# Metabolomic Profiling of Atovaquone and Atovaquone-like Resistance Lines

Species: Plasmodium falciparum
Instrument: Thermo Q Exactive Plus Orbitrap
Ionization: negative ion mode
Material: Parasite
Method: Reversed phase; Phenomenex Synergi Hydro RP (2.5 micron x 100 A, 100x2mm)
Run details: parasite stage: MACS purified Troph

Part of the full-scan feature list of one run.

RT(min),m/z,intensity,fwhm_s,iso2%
19.17,362.255,1.1e5,8,-
19.17,555.297,9.9e4,6,-
19.18,256.228,9.9e4,6,-
19.18,302.234,9.8e4,8,-
19.19,501.250,3.9e5,6,-
19.19,640.350,2.7e5,7,-
19.19,354.265,1.5e5,7,-
19.20,302.189,3.2e5,6,-
19.20,493.365,2.6e5,6,-
19.20,389.258,2.2e5,6,30
19.20,395.328,2.0e5,6,-
19.20,356.245,1.7e5,35,-
19.20,457.187,1.2e5,6,-
19.20,304.186,1.1e5,6,-
19.20,580.433,1.1e5,6,-
19.20,940.156,9.3e4,5,-
19.20,325.250,4.2e5,6,-
19.20,494.970,3.9e5,5,-
19.20,368.970,1.3e5,5,-
19.20,307.203,1.2e5,6,-
19.20,282.227,1.1e5,7,-
19.21,379.260,1.5e5,7,-
19.21,301.205,1.5e5,5,-
19.21,355.297,9.1e4,21,-
19.22,360.240,4.6e5,9,12
19.23,380.244,5.0e5,7,-
19.23,336.195,1.9e5,6,-
19.23,527.370,1.0e5,10,-
19.24,480.344,2.2e5,10,-
19.25,740.511,4.5e5,4,13
19.25,781.465,2.1e5,5,-
19.26,650.476,5.4e5,5,-
19.26,668.486,4.3e5,5,-
19.26,449.264,3.8e5,6,-
19.26,432.331,3.7e5,9,-
19.26,415.318,3.2e5,17,-
19.26,716.534,2.6e5,6,-
19.26,634.481,2.2e5,6,-
19.26,609.522,2.2e5,6,-
19.26,297.218,2.2e5,11,-
